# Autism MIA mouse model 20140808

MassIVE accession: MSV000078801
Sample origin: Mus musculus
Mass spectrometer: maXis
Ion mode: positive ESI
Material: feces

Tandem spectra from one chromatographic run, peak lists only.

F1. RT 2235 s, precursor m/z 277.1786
89.110; 511
121.025; 511
123.079; 465
123.116; 651
127.111; 163
139.167; 395
149.024; 918
156.144; 383
169.963; 476
181.119; 558
185.147; 128
202.053; 418
209.107; 476
212.021; 430
213.172; 314
215.028; 383
222.018; 581
225.187; 453
228.082; 569
233.191; 639
239.141; 593
239.230; 534
242.151; 511
242.768; 465
253.153; 639
254.067; 383
254.319; 197
256.059; 348
259.155; 465
260.132; 511
263.175; 314
275.140; 430
275.206; 407
277.175; 999

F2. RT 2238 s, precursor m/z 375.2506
98.980; 300
133.041; 229
135.118; 194
151.074; 217
163.145; 276
207.064; 282
215.177; 170
246.172; 188
250.830; 194
265.081; 241
272.193; 194
301.050; 165
306.143; 165
307.160; 294
307.216; 223
309.300; 253
310.301; 200
311.233; 165
318.019; 241
319.240; 317
324.055; 276
333.047; 206
339.289; 194
341.115; 165
345.344; 200
347.216; 217
354.329; 259
355.371; 288
360.291; 188
372.331; 206
373.188; 217
373.240; 194
373.284; 282
375.248; 999

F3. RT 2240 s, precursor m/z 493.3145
96.087; 222
123.118; 205
135.113; 252
136.120; 175
137.059; 201
145.985; 286
149.130; 222
168.004; 179
177.153; 218
193.154; 179
209.230; 273
245.065; 235
268.221; 213
270.316; 337
273.190; 188
277.115; 179
292.167; 230
309.251; 179
333.257; 196
334.231; 205
343.130; 213
353.203; 192
354.217; 188
365.229; 192
407.346; 222
410.285; 209
418.250; 175
447.238; 184
455.302; 188
455.348; 512
456.354; 175
475.315; 213
490.349; 201
491.268; 226
491.329; 406
493.312; 999

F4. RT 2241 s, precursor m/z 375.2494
95.088; 303
106.063; 348
107.084; 385
118.083; 355
141.085; 340
142.107; 266
149.137; 348
151.111; 326
151.150; 429
168.004; 326
233.060; 363
244.219; 326
256.266; 303
268.211; 318
277.188; 296
290.982; 392
307.145; 355
314.247; 437
320.228; 311
322.210; 355
323.671; 429
327.226; 340
331.702; 466
341.214; 266
343.211; 274
345.233; 370
350.935; 311
351.035; 363
358.202; 385
359.162; 289
361.272; 385
367.867; 400
372.062; 370
372.213; 422
373.272; 629
375.252; 999

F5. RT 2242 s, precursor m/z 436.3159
123.057; 191
146.110; 211
149.057; 175
159.122; 211
161.135; 175
163.076; 171
165.063; 163
169.119; 239
176.152; 195
187.146; 167
189.164; 171
190.121; 211
190.142; 207
199.096; 171
199.155; 199
203.228; 187
204.195; 235
232.172; 219
239.177; 215
247.158; 199
247.240; 167
295.152; 203
300.161; 183
337.277; 446
338.290; 259
338.695; 251
339.303; 171
369.123; 207
371.265; 167
374.344; 183
390.265; 175
405.807; 259
411.761; 179
417.275; 199
429.801; 211
436.314; 999

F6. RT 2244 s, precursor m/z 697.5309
138.062; 536
147.102; 433
171.119; 608
175.158; 494
184.067; 577
186.139; 546
192.102; 474
218.197; 433
234.155; 577
236.996; 814
237.036; 464
283.297; 433
284.291; 443
284.318; 556
286.159; 494
303.668; 474
307.244; 567
337.215; 474
341.220; 629
439.205; 443
441.354; 464
450.259; 433
463.220; 494
494.820; 567
531.379; 464
552.537; 556
553.532; 608
561.508; 649
628.566; 433
631.316; 505
635.394; 433
694.455; 762
694.544; 999
694.924; 618
695.449; 824
695.518; 639

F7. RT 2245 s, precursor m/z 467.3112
104.105; 121
123.112; 130
137.057; 111
161.130; 108
175.024; 96
177.140; 130
180.042; 118
206.067; 96
228.097; 108
239.128; 108
245.230; 108
261.124; 133
261.159; 113
281.252; 103
300.198; 121
306.244; 133
319.219; 103
334.169; 108
340.212; 103
361.200; 125
364.230; 98
375.234; 160
377.147; 98
381.348; 167
389.303; 125
403.179; 111
421.277; 157
422.269; 231
423.275; 140
423.328; 118
437.290; 111
449.263; 118
464.299; 236
464.376; 113
465.315; 155
467.310; 999

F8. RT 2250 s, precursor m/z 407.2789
123.114; 171
125.000; 171
132.100; 191
137.134; 191
138.010; 223
157.104; 247
159.124; 171
163.033; 183
170.939; 179
174.052; 183
174.097; 171
184.068; 342
191.183; 179
192.963; 199
210.226; 207
236.149; 203
253.134; 203
266.193; 171
271.960; 167
299.238; 171
307.261; 195
311.112; 175
321.208; 207
323.715; 207
342.207; 183
350.354; 203
354.438; 223
355.753; 207
360.245; 215
363.294; 199
387.250; 195
387.289; 203
404.246; 191
405.138; 223
405.263; 589
407.278; 999

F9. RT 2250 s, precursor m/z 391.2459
113.136; 146
135.117; 236
149.023; 622
150.064; 257
161.061; 150
167.033; 197
172.041; 154
177.086; 189
181.119; 219
194.946; 244
195.013; 189
197.129; 146
211.144; 189
217.792; 279
227.149; 232
233.152; 189
252.881; 163
266.297; 206
281.182; 244
309.699; 236
321.115; 171
331.234; 274
334.853; 227
337.291; 154
351.252; 189
353.192; 150
354.292; 232
356.196; 206
357.860; 210
371.271; 244
372.212; 154
373.270; 330
376.873; 176
389.270; 309
389.302; 167
391.245; 999

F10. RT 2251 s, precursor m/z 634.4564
121.062; 348
147.085; 340
154.968; 333
184.071; 348
186.050; 394
189.083; 409
202.112; 356
203.109; 371
211.118; 363
215.016; 462
257.796; 462
264.273; 333
283.260; 363
291.231; 379
313.662; 386
317.195; 484
319.221; 674
337.231; 371
341.197; 379
341.234; 371
354.898; 484
391.169; 356
424.336; 431
430.172; 348
431.241; 340
491.282; 340
495.419; 340
496.444; 371
534.316; 386
565.437; 424
617.425; 787
630.402; 371
631.410; 560
631.471; 409
632.915; 386
634.456; 999

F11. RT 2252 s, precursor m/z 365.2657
76.082; 110
79.087; 129
114.971; 126
133.100; 101
133.930; 88
139.129; 164
157.109; 139
173.088; 101
175.098; 126
213.157; 129
220.122; 139
248.169; 135
251.151; 135
284.973; 154
291.227; 91
297.312; 104
304.271; 208
311.788; 88
312.266; 101
317.180; 91
319.237; 145
331.206; 148
331.275; 88
334.235; 135
346.283; 88
346.835; 101
347.265; 151
347.298; 91
348.312; 117
349.198; 85
350.243; 132
362.290; 126
363.108; 113
363.179; 154
363.254; 309
365.264; 999

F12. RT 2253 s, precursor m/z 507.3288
103.975; 266
112.045; 226
133.084; 231
145.995; 266
161.130; 246
166.089; 271
171.061; 236
212.151; 231
229.128; 246
252.268; 221
278.034; 271
282.280; 271
311.318; 256
339.193; 241
339.270; 251
353.675; 221
368.339; 306
387.187; 221
417.239; 221
442.927; 236
446.284; 221
465.355; 271
467.351; 226
483.793; 226
490.336; 306
492.468; 236
493.256; 356
503.367; 226
503.829; 281
504.307; 758
504.355; 387
504.808; 246
505.314; 351
505.444; 291
505.518; 226
507.323; 999

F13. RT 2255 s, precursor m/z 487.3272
106.064; 88
137.059; 71
137.134; 79
172.130; 83
173.096; 71
186.101; 73
190.088; 67
202.125; 68
207.061; 71
214.102; 83
226.793; 89
234.149; 61
241.144; 74
242.127; 85
307.171; 68
315.189; 64
331.315; 61
343.149; 65
344.299; 64
366.249; 76
411.029; 62
421.267; 67
423.337; 64
444.233; 68
464.304; 61
470.248; 64
470.317; 71
470.348; 73
471.362; 64
472.267; 217
473.272; 259
477.725; 74
485.233; 117
485.310; 284
485.363; 250
487.331; 999

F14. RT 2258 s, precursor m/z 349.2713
47.001; 103
119.084; 109
123.081; 107
140.166; 67
157.099; 64
158.996; 62
165.048; 77
168.192; 79
184.078; 97
225.098; 67
246.234; 73
249.141; 79
263.023; 62
264.127; 73
264.266; 97
264.271; 60
265.273; 131
277.152; 93
283.756; 73
304.157; 79
305.208; 103
331.210; 60
333.247; 81
338.147; 62
341.280; 67
344.299; 72
346.731; 66
347.130; 73
347.214; 846
347.267; 155
347.350; 75
349.270; 999

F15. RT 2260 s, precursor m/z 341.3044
57.942; 567
119.081; 555
126.974; 839
141.991; 444
152.107; 481
153.019; 481
157.116; 506
171.121; 456
174.993; 382
204.136; 456
213.154; 765
216.129; 382
219.209; 271
240.135; 506
243.865; 592
250.162; 543
255.280; 469
261.227; 481
264.266; 419
273.253; 679
274.191; 469
293.205; 530
295.227; 555
299.111; 333
300.261; 506
319.134; 259
323.250; 555
323.278; 333
324.273; 469
335.060; 222
338.765; 234
339.248; 679
339.256; 999
339.269; 308
339.280; 555
341.304; 777

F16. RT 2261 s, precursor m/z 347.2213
96.087; 273
103.048; 234
135.923; 144
158.996; 174
165.132; 253
171.129; 259
173.133; 159
179.149; 273
179.168; 169
181.183; 214
183.859; 263
201.110; 229
207.892; 313
209.132; 174
218.144; 154
233.097; 144
240.129; 179
247.146; 184
247.212; 184
250.181; 268
264.978; 144
275.189; 189
295.228; 249
302.232; 184
305.094; 244
317.190; 194
328.091; 268
329.246; 189
330.255; 234
345.126; 229
345.194; 194
345.237; 278
347.218; 999

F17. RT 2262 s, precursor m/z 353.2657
95.086; 159
100.958; 143
121.860; 139
135.113; 189
161.137; 129
163.143; 153
164.145; 159
179.139; 136
182.941; 153
184.069; 153
203.134; 139
210.111; 136
225.128; 139
243.218; 153
255.744; 113
257.263; 123
261.226; 149
280.732; 129
281.933; 106
293.133; 126
312.157; 139
324.026; 106
329.699; 143
331.300; 110
332.318; 100
333.243; 163
334.300; 103
335.250; 113
337.248; 103
350.276; 100
351.188; 126
351.250; 999
351.304; 120
353.266; 803

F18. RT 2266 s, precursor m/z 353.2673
96.087; 93
98.988; 99
108.090; 121
109.104; 121
113.092; 93
122.062; 126
123.114; 130
131.103; 148
136.887; 99
145.110; 101
147.114; 86
159.109; 86
167.031; 84
171.041; 112
175.164; 99
184.066; 99
184.072; 95
184.080; 115
210.123; 88
228.220; 93
243.208; 97
244.205; 101
261.219; 346
264.274; 104
264.952; 95
279.229; 99
281.126; 119
305.184; 86
331.309; 90
332.289; 84
335.252; 84
338.114; 90
351.229; 280
351.253; 479
351.285; 245
353.266; 999

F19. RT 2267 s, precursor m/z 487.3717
119.086; 392
135.118; 430
147.107; 407
148.958; 353
161.082; 369
163.054; 415
166.089; 330
177.102; 338
179.088; 430
180.103; 392
213.221; 384
217.109; 323
218.109; 346
254.144; 330
272.921; 315
293.150; 407
301.226; 346
312.309; 377
343.311; 500
344.314; 338
358.244; 369
377.344; 377
420.303; 330
423.292; 323
428.364; 423
452.291; 346
456.351; 453
470.326; 330
471.279; 377
472.272; 999
484.316; 661
485.346; 991
485.422; 346
487.373; 722

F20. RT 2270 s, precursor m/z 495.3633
118.053; 749
122.090; 521
135.124; 445
137.099; 467
159.127; 532
189.138; 608
199.132; 598
204.133; 478
206.850; 434
217.144; 576
218.127; 804
226.254; 543
239.159; 500
255.093; 489
263.149; 500
270.313; 739
271.023; 456
287.182; 478
348.277; 500
353.106; 565
408.274; 521
417.320; 467
421.306; 554
430.209; 456
434.816; 478
443.362; 532
450.504; 500
457.316; 521
459.353; 500
478.250; 532
480.294; 456
483.338; 641
484.296; 445
492.338; 576
493.332; 793
495.366; 999

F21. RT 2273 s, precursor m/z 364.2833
105.069; 72
129.055; 95
151.099; 82
158.979; 121
159.122; 95
161.132; 90
167.100; 90
167.841; 72
187.016; 74
188.135; 95
192.047; 84
195.046; 115
195.101; 90
196.108; 84
201.240; 92
202.129; 76
226.957; 82
272.235; 92
278.242; 111
294.220; 82
294.285; 72
295.207; 101
309.177; 72
321.233; 101
323.260; 97
327.273; 82
333.206; 84
345.676; 101
353.701; 90
356.965; 105
358.707; 92
361.231; 74
362.176; 80
362.236; 92
362.265; 109
364.280; 999

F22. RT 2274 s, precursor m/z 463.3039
92.108; 81
107.084; 66
125.065; 89
137.131; 92
142.048; 66
151.074; 82
152.078; 71
169.163; 81
183.137; 77
185.106; 68
187.149; 69
191.111; 82
191.183; 82
205.157; 115
217.117; 66
227.286; 105
230.119; 86
234.021; 68
238.253; 66
257.183; 68
277.228; 104
279.248; 87
337.156; 148
341.192; 71
364.268; 79
373.710; 76
399.255; 155
409.283; 74
411.370; 87
434.306; 69
445.285; 71
460.337; 101
461.258; 89
461.311; 97
461.386; 77
463.302; 999

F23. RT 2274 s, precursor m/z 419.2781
121.064; 94
146.096; 87
147.117; 85
149.064; 98
159.114; 98
162.009; 107
163.109; 70
165.089; 102
172.106; 79
173.136; 75
174.091; 96
189.162; 70
221.047; 70
230.213; 70
248.238; 70
253.225; 75
274.105; 72
305.173; 79
307.160; 79
310.171; 85
321.258; 117
341.129; 94
347.257; 113
349.223; 79
355.269; 92
359.302; 75
375.222; 75
381.356; 130
384.285; 85
387.285; 94
401.265; 92
416.264; 75
416.309; 128
417.212; 77
417.325; 209
419.274; 999

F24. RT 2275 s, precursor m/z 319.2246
85.080; 70
161.135; 111
167.100; 97
178.046; 63
180.950; 14
190.183; 14
201.116; 97
203.182; 60
205.194; 113
207.766; 65
217.939; 77
225.041; 80
247.243; 72
253.222; 104
268.039; 80
277.205; 84
283.250; 97
289.038; 118
290.182; 92
301.209; 94
303.231; 75
316.316; 104
317.191; 188
317.264; 68
317.335; 51
319.225; 999

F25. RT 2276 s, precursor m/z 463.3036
128.063; 113
138.092; 117
159.114; 91
184.126; 106
192.105; 104
199.093; 93
202.919; 91
215.174; 98
255.204; 98
266.884; 96
267.148; 100
328.703; 135
338.216; 109
354.943; 102
362.415; 143
387.359; 100
391.224; 104
394.278; 100
399.253; 148
409.330; 91
412.149; 91
415.195; 93
425.332; 93
426.355; 93
427.341; 111
434.347; 98
443.064; 93
444.338; 139
445.223; 91
459.312; 96
460.300; 102
460.341; 117
461.269; 226
461.322; 248
461.787; 111
463.302; 999

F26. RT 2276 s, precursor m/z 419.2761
89.889; 103
103.077; 92
122.097; 82
130.024; 90
130.994; 90
135.078; 95
143.088; 92
146.982; 103
149.133; 115
155.072; 82
177.077; 84
241.950; 80
261.233; 82
273.148; 88
291.101; 78
319.215; 140
322.203; 82
323.260; 109
325.667; 76
329.125; 111
339.252; 88
345.122; 88
367.284; 86
369.077; 99
373.126; 84
379.076; 82
399.328; 95
400.350; 95
403.232; 88
403.299; 101
407.371; 84
408.286; 107
416.301; 84
416.338; 84
417.322; 154
419.277; 999

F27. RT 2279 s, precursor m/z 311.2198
113.007; 281
137.099; 194
158.969; 199
165.124; 53
197.168; 238
200.817; 199
207.110; 199
207.170; 141
226.122; 116
235.260; 179
245.218; 170
248.222; 233
251.151; 194
267.212; 199
269.156; 155
273.260; 247
282.257; 179
282.694; 189
291.267; 233
295.213; 116
296.123; 155
299.190; 233
309.133; 999
309.160; 228
309.209; 209
309.272; 184
309.296; 165
311.219; 674

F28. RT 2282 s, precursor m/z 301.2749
147.081; 845
152.134; 903
157.104; 941
174.113; 711
176.097; 365
177.169; 826
193.195; 749
210.169; 788
212.239; 865
213.151; 634
227.113; 288
229.059; 672
231.143; 692
240.224; 999
253.191; 730
258.141; 231
260.222; 730
263.227; 692
271.327; 192
279.983; 654
282.277; 826
283.270; 769

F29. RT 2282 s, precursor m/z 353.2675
129.917; 24
132.981; 22
142.129; 26
153.129; 21
169.937; 21
184.071; 44
195.127; 21
205.092; 20
210.013; 21
216.272; 20
223.059; 23
227.929; 29
231.053; 19
243.155; 27
249.795; 18
249.823; 19
256.167; 22
256.252; 23
271.734; 18
273.178; 27
274.270; 24
280.130; 23
295.248; 23
299.139; 27
299.214; 21
301.168; 18
323.246; 20
340.220; 26
350.191; 18
350.343; 18
351.189; 18
351.253; 50
351.289; 37
353.265; 999

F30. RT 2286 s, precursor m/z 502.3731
52.923; 224
115.063; 245
126.059; 202
127.951; 263
133.084; 194
135.111; 194
142.060; 224
149.099; 194
171.054; 194
172.114; 185
204.136; 448
217.912; 250
232.096; 194
233.118; 233
247.203; 271
269.284; 194
277.165; 202
359.204; 319
360.225; 237
366.781; 202
379.425; 202
381.232; 198
405.210; 198
421.355; 215
429.393; 202
436.289; 185
457.277; 194
461.247; 301
461.300; 194
464.316; 207
485.342; 999
485.388; 215
486.344; 448
499.326; 258
499.363; 323
500.376; 293

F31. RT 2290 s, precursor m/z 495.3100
105.069; 145
121.104; 188
124.014; 125
125.057; 155
132.091; 125
133.091; 165
136.065; 178
155.109; 142
181.157; 139
201.091; 145
202.124; 171
212.244; 155
216.138; 168
240.268; 175
264.273; 152
293.304; 152
295.132; 181
305.702; 145
317.942; 129
341.332; 195
345.108; 132
387.246; 142
390.179; 155
424.332; 142
429.262; 139
429.332; 148
430.280; 142
431.361; 188
435.219; 132
438.277; 135
453.328; 165
455.307; 148
476.830; 132
493.350; 162
493.386; 132
495.307; 999

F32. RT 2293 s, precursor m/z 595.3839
138.062; 95
164.918; 93
172.069; 95
173.133; 77
186.120; 90
191.178; 75
238.145; 90
244.136; 81
253.115; 77
264.265; 122
265.269; 88
273.132; 88
283.269; 81
285.147; 83
285.295; 79
300.271; 83
308.140; 75
308.245; 83
327.202; 84
336.956; 83
390.902; 77
414.032; 77
428.187; 81
527.307; 90
530.477; 81
569.364; 83
574.538; 84
576.584; 108
590.389; 79
592.393; 102
592.524; 77
593.282; 135
593.334; 147
593.511; 128
593.563; 77
595.384; 999

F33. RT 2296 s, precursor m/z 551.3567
104.109; 84
119.081; 82
125.000; 154
131.092; 89
137.061; 82
166.057; 111
180.021; 91
184.074; 120
194.996; 85
195.880; 85
214.990; 93
218.130; 156
218.168; 87
259.110; 84
270.283; 93
287.948; 89
301.157; 87
311.293; 93
357.285; 122
359.005; 91
365.320; 89
376.255; 100
413.251; 87
420.233; 100
421.282; 87
498.876; 94
503.304; 89
515.299; 94
543.261; 84
546.176; 85
547.980; 107
548.390; 129
548.847; 87
549.376; 627
549.531; 84
551.359; 999

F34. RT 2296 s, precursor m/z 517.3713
111.067; 115
151.072; 108
177.056; 110
195.015; 110
199.093; 123
201.167; 110
216.015; 128
218.121; 115
232.042; 153
279.225; 128
324.209; 138
325.266; 115
341.240; 118
343.101; 113
371.235; 153
372.190; 128
374.252; 151
398.768; 133
401.313; 138
402.342; 120
405.315; 113
417.263; 133
424.193; 128
455.324; 110
458.163; 120
468.869; 118
479.294; 113
479.342; 206
480.131; 115
498.440; 125
500.292; 148
501.310; 201
506.414; 125
515.338; 249
515.378; 231
517.373; 999

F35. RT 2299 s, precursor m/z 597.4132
116.997; 163
150.954; 157
161.132; 148
170.077; 166
201.028; 194
206.135; 136
212.986; 139
218.141; 136
221.135; 136
247.240; 213
261.230; 157
264.265; 502
265.308; 166
279.225; 145
283.183; 139
283.256; 271
311.196; 136
311.221; 450
312.322; 271
313.148; 142
372.224; 151
419.386; 136
434.808; 136
455.273; 157
500.751; 136
524.931; 142
530.337; 142
559.604; 160
576.571; 305
586.380; 139
594.366; 179
594.490; 148
595.307; 163
595.384; 999
595.449; 709
597.417; 577

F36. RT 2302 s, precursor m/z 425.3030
105.067; 173
132.084; 165
139.078; 188
149.136; 169
159.082; 219
159.119; 169
166.082; 184
168.822; 219
176.157; 165
201.162; 219
203.141; 200
203.915; 173
204.196; 181
212.108; 173
216.178; 181
217.112; 204
217.155; 188
239.138; 196
261.192; 169
265.182; 173
269.190; 173
269.261; 165
273.227; 188
283.130; 165
290.223; 200
293.198; 161
311.122; 173
339.197; 181
357.225; 184
371.289; 192
371.306; 184
396.192; 181
409.308; 173
419.305; 184
423.357; 173
425.297; 999

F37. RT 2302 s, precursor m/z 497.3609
121.023; 205
159.109; 279
176.107; 252
177.167; 268
188.103; 237
188.146; 216
192.130; 221
200.111; 289
201.133; 237
216.161; 247
232.160; 231
265.049; 310
283.106; 200
284.205; 216
308.210; 210
328.181; 200
369.223; 205
429.297; 231
430.347; 205
450.230; 231
453.321; 258
454.362; 247
457.168; 231
457.304; 205
461.344; 210
464.253; 221
468.375; 321
482.444; 247
492.126; 242
494.286; 216
494.329; 268
494.575; 384
495.304; 626
495.358; 536
495.834; 305
497.355; 999

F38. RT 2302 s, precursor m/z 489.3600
127.032; 392
133.080; 312
163.082; 401
174.134; 339
179.954; 455
184.064; 392
213.027; 392
213.160; 455
223.172; 455
239.095; 446
240.107; 392
261.230; 312
281.233; 357
288.130; 384
308.200; 455
314.170; 455
331.203; 446
335.225; 321
341.273; 455
350.399; 357
361.307; 330
375.331; 446
388.218; 401
403.244; 446
428.327; 330
432.328; 410
435.854; 330
440.299; 339
444.804; 392
450.340; 562
455.306; 330
463.383; 500
465.311; 348
486.375; 348
487.367; 999
489.360; 642

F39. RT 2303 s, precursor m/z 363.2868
123.047; 158
129.136; 161
141.123; 143
145.057; 165
158.959; 136
173.135; 140
176.155; 107
195.107; 197
208.090; 136
213.189; 147
219.810; 143
221.807; 140
226.956; 158
227.131; 165
243.115; 200
264.095; 158
265.195; 222
286.125; 186
301.161; 111
305.170; 118
311.269; 147
315.108; 118
321.037; 132
345.289; 125
347.289; 304
351.189; 129
352.240; 122
360.317; 140
361.050; 154
361.111; 111
361.168; 158
361.181; 115
361.196; 136
361.207; 132
361.243; 530
363.285; 999

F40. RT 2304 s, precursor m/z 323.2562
109.988; 89
119.086; 101
139.146; 80
142.126; 87
151.030; 75
159.119; 101
165.160; 108
180.806; 82
193.127; 110
194.123; 82
200.178; 75
249.138; 106
254.128; 89
261.156; 75
278.246; 75
283.274; 106
285.100; 73
290.128; 85
291.203; 87
305.233; 85
306.265; 85
307.260; 82
308.270; 80
310.722; 85
321.161; 221
321.239; 999
321.312; 108
323.257; 705
